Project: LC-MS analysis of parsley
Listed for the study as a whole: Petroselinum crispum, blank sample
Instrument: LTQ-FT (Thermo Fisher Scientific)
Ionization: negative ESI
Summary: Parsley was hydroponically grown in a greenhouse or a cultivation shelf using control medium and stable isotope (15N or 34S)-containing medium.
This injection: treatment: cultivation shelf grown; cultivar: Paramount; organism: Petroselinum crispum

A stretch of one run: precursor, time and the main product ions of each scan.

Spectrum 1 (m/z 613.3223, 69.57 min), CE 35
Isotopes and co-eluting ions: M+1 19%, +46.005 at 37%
211.1033	4
242.9722	2
317.1820	3
377.2323	3
419.1553	2
447.3065	7
450.3668	2
569.3787	12
594.6976	2
595.4230	100

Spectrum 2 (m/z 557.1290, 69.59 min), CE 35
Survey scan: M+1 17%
469.3206	2
471.3489	5
513.1115	100
513.7880	5

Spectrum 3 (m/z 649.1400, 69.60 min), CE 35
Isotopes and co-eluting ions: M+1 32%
273.1817	2
505.2757	6
560.1796	3
569.5889	2
595.4526	17
603.3948	4
605.2621	100
613.1360	9
617.1020	4
631.3266	6

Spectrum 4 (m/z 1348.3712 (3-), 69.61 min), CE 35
877.5842	56
1175.5879	26
1206.9033	18
1312.7766	11
1328.2069	100
1330.8954	51

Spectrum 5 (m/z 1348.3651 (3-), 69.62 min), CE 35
836.8137	39
838.8860	100
1060.6613	49
1213.9763	13
1330.5159	49

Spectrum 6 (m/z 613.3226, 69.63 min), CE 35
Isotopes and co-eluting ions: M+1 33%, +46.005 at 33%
211.1699	8
317.0532	9
341.2001	3
359.3653	7
377.2338	9
447.2314	3
517.8400	3
569.4388	12
581.3234	2
595.3914	100

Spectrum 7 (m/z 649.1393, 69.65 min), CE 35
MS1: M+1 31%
465.3763	4
527.2344	4
588.4267	4
595.3939	35
603.0984	9
605.3524	100
613.2132	9
617.1966	7
630.3090	4
631.1962	5

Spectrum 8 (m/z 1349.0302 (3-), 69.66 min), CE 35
1243.8589	100
1277.4919	18

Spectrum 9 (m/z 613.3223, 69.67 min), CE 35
211.1414	5
317.1021	3
359.3267	10
377.3700	4
449.4269	6
567.4760	5
569.4459	8
570.8452	4
577.3887	5
595.4024	100

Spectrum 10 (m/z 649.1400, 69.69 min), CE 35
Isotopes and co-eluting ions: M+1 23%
497.1597	6
569.3299	3
587.5560	2
595.3555	16
604.6752	3
605.2864	100
613.3409	8
617.1624	2
630.4699	8
631.4802	3

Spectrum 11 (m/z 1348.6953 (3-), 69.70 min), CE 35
1239.5562	26
1311.5107	61
1316.5793	100

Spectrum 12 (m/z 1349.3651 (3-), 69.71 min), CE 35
839.4844	71
1091.7314	16
1256.9756	100
1301.1874	9
1324.7991	58

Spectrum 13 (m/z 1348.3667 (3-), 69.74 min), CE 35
969.8066	100

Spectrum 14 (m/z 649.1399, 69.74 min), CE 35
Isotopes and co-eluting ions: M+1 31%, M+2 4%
423.7207	3
519.7310	3
521.2851	6
586.2706	3
595.4724	12
602.8057	4
605.2857	100
613.1968	9
617.4698	4
630.4448	3

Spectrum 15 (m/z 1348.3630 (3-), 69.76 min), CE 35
1122.9668	25
1298.9850	100
1305.2234	46
1319.0974	55
1335.3080	30

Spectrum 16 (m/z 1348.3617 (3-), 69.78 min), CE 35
648.3723	77
1027.7036	74
1076.7756	100
1148.4719	35
1305.0271	100

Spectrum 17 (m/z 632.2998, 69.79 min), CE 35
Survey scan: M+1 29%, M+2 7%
179.0359	5
210.0206	8
254.0965	25
272.1005	100
306.1882	3
359.3513	24
609.5351	2

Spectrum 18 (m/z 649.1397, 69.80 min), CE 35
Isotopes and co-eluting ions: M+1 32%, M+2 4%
267.0507	2
323.0889	2
473.4522	8
515.3441	4
587.3375	8
595.3909	11
605.2166	100
613.3318	5
630.7034	6
631.3412	9

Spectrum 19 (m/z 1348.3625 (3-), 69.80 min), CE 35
1320.2070	100

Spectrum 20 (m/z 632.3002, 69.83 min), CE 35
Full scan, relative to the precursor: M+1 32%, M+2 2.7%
179.0672	4
210.0790	5
254.1029	21
272.1331	100
306.1443	3
359.3667	19
503.1629	2

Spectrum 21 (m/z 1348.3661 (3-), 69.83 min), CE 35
1185.1467	51
1268.6963	100
1330.6604	96
1334.9194	59

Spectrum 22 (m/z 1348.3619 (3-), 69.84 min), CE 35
922.4557	44
1219.5376	10
1257.6460	24
1300.9304	100

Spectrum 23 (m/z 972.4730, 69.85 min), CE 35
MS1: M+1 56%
288.0939	9
306.0819	100
521.4631	4
910.3347	7
928.4070	3
954.5441	29

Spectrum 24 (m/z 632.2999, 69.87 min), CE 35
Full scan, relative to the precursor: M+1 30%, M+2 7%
179.0535	3
210.0612	3
254.1487	19
272.0829	100
306.1370	3
359.3644	15
503.1096	2

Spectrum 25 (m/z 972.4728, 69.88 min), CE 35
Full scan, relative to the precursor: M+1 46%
272.3372	4
288.1767	13
306.0699	100
692.4265	4
843.5032	7
892.3996	4
915.6111	6
921.9091	4
927.4447	4
954.4929	25

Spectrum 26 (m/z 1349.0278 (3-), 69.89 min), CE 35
1843.7345	100

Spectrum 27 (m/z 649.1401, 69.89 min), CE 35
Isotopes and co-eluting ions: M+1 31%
308.8544	3
397.2650	3
531.0205	4
573.6198	5
587.5759	13
595.5531	8
605.3574	100
613.6824	3
617.2443	3
631.2912	13

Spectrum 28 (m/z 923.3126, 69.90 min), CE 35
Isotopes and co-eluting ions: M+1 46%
551.1459	2
709.1271	2
725.4144	2
727.2625	100
781.3740	8
875.2695	13
905.2084	12

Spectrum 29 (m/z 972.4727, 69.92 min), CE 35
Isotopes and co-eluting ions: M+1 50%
271.9866	3
288.0645	15
306.1393	100
328.7936	3
484.4800	4
843.4705	5
882.7645	4
910.6522	7
928.1413	3
954.4653	37

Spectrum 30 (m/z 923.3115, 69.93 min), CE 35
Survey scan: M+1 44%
501.2471	3
725.2953	5
727.2059	100
781.2896	5
875.4525	5
905.1649	13

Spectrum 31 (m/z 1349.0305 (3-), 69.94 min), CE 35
435.3274	100
683.4094	78
1053.1167	72
1108.3671	82
1341.6908	77

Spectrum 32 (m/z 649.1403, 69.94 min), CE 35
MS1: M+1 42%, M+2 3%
234.7558	3
251.1715	4
397.1076	6
467.4661	3
547.3972	2
587.4239	4
595.4214	10
605.2344	100
631.2639	15
632.0289	3

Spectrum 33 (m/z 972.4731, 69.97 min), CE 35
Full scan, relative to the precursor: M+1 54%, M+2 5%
288.2182	5
306.0803	100
561.5726	4
787.7679	5
811.6320	2
843.4848	2
910.4927	2
913.3712	3
954.3589	23

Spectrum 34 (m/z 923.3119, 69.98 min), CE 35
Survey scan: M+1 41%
551.2831	3
727.2706	100
781.2572	5
875.1724	8
905.3294	12

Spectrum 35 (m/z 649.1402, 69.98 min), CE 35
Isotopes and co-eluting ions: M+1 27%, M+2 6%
245.1411	3
397.2870	9
501.2534	7
527.5842	4
568.8135	3
583.1678	3
585.6153	3
587.6336	3
605.2117	100
613.2354	6

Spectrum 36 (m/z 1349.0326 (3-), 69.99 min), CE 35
1049.5225	89
1152.4634	55
1234.4565	54
1259.7784	10
1305.3455	100
1330.5845	61

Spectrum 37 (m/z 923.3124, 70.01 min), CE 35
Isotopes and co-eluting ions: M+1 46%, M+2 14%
551.3445	3
727.3369	100
781.3183	5
875.2352	8
887.0483	3
905.1711	13

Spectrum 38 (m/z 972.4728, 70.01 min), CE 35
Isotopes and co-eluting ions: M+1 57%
272.2368	3
288.0629	5
306.1183	100
603.1428	3
891.3969	3
910.7338	3
921.1696	2
934.6426	3
950.0291	5
954.4432	19

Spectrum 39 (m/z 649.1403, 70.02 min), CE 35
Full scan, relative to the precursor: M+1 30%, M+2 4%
397.2983	6
415.2177	5
473.5487	10
573.3572	6
587.3536	9
595.2040	5
602.7904	5
605.3048	100
630.3828	8
631.0191	7

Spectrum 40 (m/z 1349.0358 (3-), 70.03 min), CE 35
582.5043	51
844.7533	22
1220.6875	100

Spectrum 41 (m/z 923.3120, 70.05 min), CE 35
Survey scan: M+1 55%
501.1765	2
551.2012	2
727.2668	100
781.2872	3
875.3311	5
905.1068	9

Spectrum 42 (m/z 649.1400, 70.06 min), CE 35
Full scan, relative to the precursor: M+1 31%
397.1724	14
415.2471	4
574.4709	5
587.8720	5
589.8990	3
595.1999	8
605.2115	100
613.0071	3
630.3616	3
631.3855	7

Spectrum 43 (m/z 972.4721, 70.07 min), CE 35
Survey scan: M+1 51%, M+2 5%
272.0356	6
288.2414	25
306.1565	100
353.0955	3
542.1137	3
736.3829	3
871.1663	14
928.7144	2
940.5925	12
954.5074	46

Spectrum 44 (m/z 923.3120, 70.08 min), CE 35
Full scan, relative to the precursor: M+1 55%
551.2883	2
726.6145	3
727.4044	35
728.2317	100
782.1846	5
876.1508	8
887.3648	3
905.7643	10
906.4825	2

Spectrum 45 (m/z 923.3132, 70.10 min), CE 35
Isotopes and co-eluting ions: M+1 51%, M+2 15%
551.1655	3
725.3425	2
727.3478	100
781.2487	2
875.1047	4
905.3283	7

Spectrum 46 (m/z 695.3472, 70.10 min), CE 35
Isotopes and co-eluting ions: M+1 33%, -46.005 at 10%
339.3553	3
397.1745	11
583.2246	3
631.0084	22
647.5976	3
649.2186	100
651.0204	6
651.8083	3
663.3348	2
678.5157	6

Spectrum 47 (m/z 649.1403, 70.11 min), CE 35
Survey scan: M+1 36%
396.0904	4
397.2689	15
415.1681	6
473.5071	4
587.5241	4
589.0533	7
602.8461	3
605.2855	100
621.0146	3
631.3006	5

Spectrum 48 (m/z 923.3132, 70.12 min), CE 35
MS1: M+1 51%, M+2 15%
502.3658	2
552.3315	4
587.4875	2
727.2833	65
728.3192	100
782.3036	5
876.3378	6
905.0251	2
906.0892	9

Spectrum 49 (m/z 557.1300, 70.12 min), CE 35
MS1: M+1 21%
349.2850	3
471.0669	3
513.1920	100
539.5991	2

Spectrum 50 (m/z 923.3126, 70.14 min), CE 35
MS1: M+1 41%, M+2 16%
551.3075	3
727.2576	100
781.1992	3
875.3299	5
905.1168	8

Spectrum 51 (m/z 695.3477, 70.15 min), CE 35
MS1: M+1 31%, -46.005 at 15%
254.1024	3
317.2187	3
363.2153	3
397.1890	9
519.1469	3
592.1949	3
619.2180	3
631.1375	18
649.2789	100
677.4576	6

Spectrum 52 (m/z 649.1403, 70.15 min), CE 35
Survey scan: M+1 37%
287.1027	3
397.1507	13
573.2776	3
587.4716	3
595.3227	3
603.8126	3
605.3090	100
631.5792	2

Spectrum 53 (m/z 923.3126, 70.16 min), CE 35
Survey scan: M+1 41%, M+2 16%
552.2001	5
725.3684	3
726.4525	3
727.2535	42
728.3645	100
782.2581	5
876.3391	5
906.1618	8

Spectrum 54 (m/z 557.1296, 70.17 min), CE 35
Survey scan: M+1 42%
269.1248	2
349.2983	2
435.3106	2
471.2291	3
497.2404	3
513.2350	100
539.4538	2

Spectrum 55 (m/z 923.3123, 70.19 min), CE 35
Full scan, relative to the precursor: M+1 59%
551.2421	5
727.3517	100
781.2527	2
875.2564	3
905.1988	5

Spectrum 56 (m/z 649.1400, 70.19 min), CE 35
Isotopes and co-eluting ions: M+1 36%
375.4391	3
397.2450	9
473.5424	3
549.4915	2
587.0526	3
602.6498	6
605.2959	100
613.0998	2
630.6750	4
631.4252	5

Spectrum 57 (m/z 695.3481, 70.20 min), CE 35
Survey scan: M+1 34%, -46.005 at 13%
397.2101	8
433.7426	5
631.1647	27
634.3954	11
649.3021	100
651.1646	7
665.4697	4
667.7402	11
677.3062	8
686.1456	7

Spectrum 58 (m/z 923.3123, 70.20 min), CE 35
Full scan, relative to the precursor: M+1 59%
502.2294	2
547.5242	2
552.2879	6
727.2318	58
728.2801	100
782.1473	4
849.5397	3
876.2426	4
884.6199	2
906.3093	4

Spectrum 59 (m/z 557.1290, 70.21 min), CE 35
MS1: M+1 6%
471.2162	5
493.3310	3
510.8802	5
512.7100	3
513.3182	100
515.9332	3

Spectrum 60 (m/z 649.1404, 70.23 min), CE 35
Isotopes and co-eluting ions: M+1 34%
397.1864	5
471.5552	3
541.0521	3
561.2213	2
569.6392	2
587.5074	3
599.3209	3
605.2891	100
613.3187	2
630.3557	3

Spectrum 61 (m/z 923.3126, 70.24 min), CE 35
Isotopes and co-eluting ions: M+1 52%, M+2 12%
551.3145	3
727.3272	100
875.2558	5
905.1624	5

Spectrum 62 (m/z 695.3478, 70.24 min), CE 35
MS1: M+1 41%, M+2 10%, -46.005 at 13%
397.2201	9
485.1933	7
501.3384	8
580.2563	7
608.8138	7
631.1100	56
649.2615	100
676.5385	17
677.4291	11
679.3632	10

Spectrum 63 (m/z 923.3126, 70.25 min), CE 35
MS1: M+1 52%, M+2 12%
371.2935	3
727.2361	69
728.2488	100
782.4097	4
875.3032	3
876.3657	3
880.0353	5
905.6247	5
906.2842	4
920.7585	3

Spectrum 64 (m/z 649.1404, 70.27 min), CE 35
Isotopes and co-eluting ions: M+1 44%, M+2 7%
397.3534	6
415.2422	5
473.2234	4
531.1135	4
557.3802	3
587.4023	8
595.4124	5
603.2881	10
605.3762	100
631.2529	4

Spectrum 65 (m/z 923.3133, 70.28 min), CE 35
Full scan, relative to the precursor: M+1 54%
515.3978	3
727.2559	100
781.3713	2
874.9864	3
879.0334	3
887.5861	2
904.9646	7

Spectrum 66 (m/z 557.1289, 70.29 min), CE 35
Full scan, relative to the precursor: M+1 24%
349.2448	3
471.2524	3
511.1718	3
513.2302	100
520.9415	3
539.2726	3

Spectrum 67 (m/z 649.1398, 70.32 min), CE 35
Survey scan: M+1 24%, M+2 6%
305.2000	4
313.2060	2
473.3422	4
495.4068	3
587.5358	3
602.9056	4
603.6727	3
605.3200	100
613.3519	4
618.0699	4

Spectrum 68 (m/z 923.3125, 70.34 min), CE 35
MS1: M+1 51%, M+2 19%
533.0815	3
683.4050	4
725.3817	2
726.6431	5
727.2769	100
747.4869	3
781.1202	4
838.7142	3
904.9686	5
905.6830	3

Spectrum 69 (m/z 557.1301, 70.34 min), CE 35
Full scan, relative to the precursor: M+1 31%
411.2364	6
429.5198	4
441.5161	3
449.2874	3
457.7825	2
471.2153	5
492.5937	2
510.8618	6
513.1453	100
527.2179	3

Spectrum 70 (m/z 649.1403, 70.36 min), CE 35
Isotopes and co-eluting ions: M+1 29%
272.2678	5
273.1623	5
443.9233	3
449.5369	2
466.1992	3
589.4128	5
603.1107	7
605.2188	100
610.7987	3
631.5320	5

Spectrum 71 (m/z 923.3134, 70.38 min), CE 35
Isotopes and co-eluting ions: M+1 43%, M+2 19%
551.3072	3
597.4893	3
709.5436	4
727.3441	100
739.3882	3
741.5440	5
781.3829	2
859.0308	4
875.2979	3
904.9276	12

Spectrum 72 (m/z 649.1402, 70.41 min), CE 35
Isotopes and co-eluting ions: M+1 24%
210.2686	3
272.1683	6
272.9333	6
374.9102	3
437.1396	3
572.9092	2
601.5498	2
605.2451	100
613.2127	4
630.2880	3

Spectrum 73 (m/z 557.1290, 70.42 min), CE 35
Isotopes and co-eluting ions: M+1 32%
349.1848	3
383.0913	5
461.2216	4
509.3091	3
511.4830	3
513.1743	100
539.0545	4

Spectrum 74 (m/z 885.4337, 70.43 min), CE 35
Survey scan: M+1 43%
251.1653	46
457.4227	100
665.2892	29
680.6875	40
734.7308	41
738.3130	54
786.5897	68
842.9235	23
852.6337	28
861.7725	23

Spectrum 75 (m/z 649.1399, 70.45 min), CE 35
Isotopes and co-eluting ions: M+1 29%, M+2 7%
254.1160	6
272.1774	13
273.0885	8
274.1848	5
374.3701	5
595.5293	6
601.7102	4
603.1122	4
605.2363	100
631.3784	7

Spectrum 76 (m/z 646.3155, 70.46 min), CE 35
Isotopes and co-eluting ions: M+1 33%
185.1521	2
210.0612	2
254.0371	24
272.0778	100
306.1706	7
307.9860	3
373.3051	25
517.1829	4
602.4136	12
628.0346	5

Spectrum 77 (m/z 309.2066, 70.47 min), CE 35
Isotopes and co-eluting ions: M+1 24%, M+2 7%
171.1294	2
183.0916	17
195.0905	7
209.2034	6
221.2267	8
229.2437	3
239.1913	52
251.2131	3
273.2822	7
291.2612	100

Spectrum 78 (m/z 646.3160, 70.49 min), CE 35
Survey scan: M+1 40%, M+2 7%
210.1763	5
254.0119	32
272.1879	100
306.0936	9
373.3920	30
469.4332	3
582.2927	3
600.3301	2
602.4233	11
628.1190	12

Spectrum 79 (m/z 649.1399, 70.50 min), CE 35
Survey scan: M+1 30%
254.0036	9
272.2229	16
273.1814	13
375.3034	3
473.4236	2
564.4477	8
565.2391	2
605.3346	100
631.3762	9
645.4076	4

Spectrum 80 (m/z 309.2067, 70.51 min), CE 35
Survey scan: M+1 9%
183.0721	10
195.1147	12
209.1910	3
221.2316	9
229.2017	3
237.2397	2
239.2665	71
273.2287	5
291.2422	100

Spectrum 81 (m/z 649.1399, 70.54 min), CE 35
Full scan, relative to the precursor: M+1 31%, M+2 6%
255.0917	5
272.1852	24
273.1731	8
274.1230	8
374.3717	4
375.2804	9
602.6785	8
604.5858	12
605.2586	100
631.2795	5

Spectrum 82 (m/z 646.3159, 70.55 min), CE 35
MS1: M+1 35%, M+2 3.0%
254.1803	16
255.1132	4
272.0977	100
273.1891	28
373.3293	8
374.3969	13
587.1877	3
602.8805	5
605.1642	3
629.2690	6

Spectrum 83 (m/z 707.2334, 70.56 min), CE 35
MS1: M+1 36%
307.1111	13
426.8812	8
463.2609	8
471.1744	100
495.0662	13
513.2701	22
538.7193	16
539.3453	31
663.2589	33
689.5255	4

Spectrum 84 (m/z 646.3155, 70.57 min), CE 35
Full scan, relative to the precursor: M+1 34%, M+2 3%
210.1676	3
254.1469	24
272.0970	100
306.1861	4
373.4111	24
602.5079	3

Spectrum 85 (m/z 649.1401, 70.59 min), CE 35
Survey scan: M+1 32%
255.0821	6
272.1908	48
273.0611	21
274.1848	22
323.0395	6
375.3336	6
376.4166	7
443.0999	6
605.2822	100
630.8961	14

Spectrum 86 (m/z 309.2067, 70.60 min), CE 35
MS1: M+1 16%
171.0746	3
183.1838	3
195.1975	13
221.1903	7
239.2414	72
263.0994	4
273.1443	7
291.2276	100

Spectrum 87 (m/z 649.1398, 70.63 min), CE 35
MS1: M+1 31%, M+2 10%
254.1507	7
255.0764	6
256.0807	6
272.1674	42
273.1171	15
274.1504	17
275.0970	8
375.3266	5
605.2816	100
630.9483	10

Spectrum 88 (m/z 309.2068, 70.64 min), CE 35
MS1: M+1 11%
171.0571	5
183.0635	3
195.1811	10
221.1053	11
229.1133	5
239.2426	75
251.3051	3
265.1763	3
273.2339	8
291.2388	100

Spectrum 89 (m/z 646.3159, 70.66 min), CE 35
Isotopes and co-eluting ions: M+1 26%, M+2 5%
210.1555	5
254.0574	19
272.1748	100
306.0503	7
373.3665	27
602.4034	4

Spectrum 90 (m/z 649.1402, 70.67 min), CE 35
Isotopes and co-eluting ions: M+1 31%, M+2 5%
254.2502	7
272.1689	26
273.1686	15
375.3674	18
447.5280	3
565.0881	7
603.1845	7
605.2551	100
612.2685	3
617.6239	4

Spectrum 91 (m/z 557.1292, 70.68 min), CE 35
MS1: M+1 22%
349.2316	3
471.3094	3
511.1031	3
513.2733	100
538.9340	5
539.5585	5

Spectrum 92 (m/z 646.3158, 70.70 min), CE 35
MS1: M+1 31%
210.1104	9
254.0579	17
272.1118	100
306.1165	6
373.3809	16
628.3306	3

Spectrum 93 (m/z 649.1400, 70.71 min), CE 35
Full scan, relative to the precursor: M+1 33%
272.1147	17
273.1470	10
274.1956	13
375.2800	4
483.2898	4
547.4839	4
551.7379	5
603.5377	7
605.3054	100
631.4987	8

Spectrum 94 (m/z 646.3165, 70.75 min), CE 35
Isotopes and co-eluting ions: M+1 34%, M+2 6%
210.0956	2
254.1017	19
272.0834	100
373.4023	14
478.7144	2
582.2811	3
600.0964	2
602.4440	4
608.3237	3
628.1149	3

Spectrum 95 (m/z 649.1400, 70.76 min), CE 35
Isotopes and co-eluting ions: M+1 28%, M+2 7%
254.1347	4
272.2676	5
435.3693	5
543.1635	4
602.1901	3
604.5029	17
605.2414	100
613.0958	3
630.8357	6
632.0876	5

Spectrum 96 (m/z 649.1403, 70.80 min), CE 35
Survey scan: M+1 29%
272.2812	5
273.2264	4
561.4956	6
576.7812	3
581.6142	4
595.7344	3
605.2959	100
612.7990	2
630.1981	5
631.1206	5

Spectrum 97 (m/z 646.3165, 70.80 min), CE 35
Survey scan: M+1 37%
210.0453	6
254.2249	26
272.1493	100
306.0886	11
328.9824	8
373.3618	43
561.9232	10
599.9084	15
625.3201	7
628.4008	18

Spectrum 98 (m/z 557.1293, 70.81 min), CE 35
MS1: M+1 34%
348.9501	3
469.0899	2
510.9838	4
512.1567	4
513.2413	100
539.6520	3

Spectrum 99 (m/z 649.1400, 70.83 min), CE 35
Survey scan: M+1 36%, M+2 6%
273.2013	3
274.3182	3
323.3446	3
357.2260	2
437.1682	3
477.5610	2
594.9575	3
605.3136	100
631.2961	6
631.9055	2

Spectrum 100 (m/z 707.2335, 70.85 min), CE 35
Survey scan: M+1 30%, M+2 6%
306.9235	5
427.3331	5
453.3177	5
471.1585	100
495.2853	22
513.1725	24
539.2075	54
556.7228	6
557.3657	11
663.2161	28
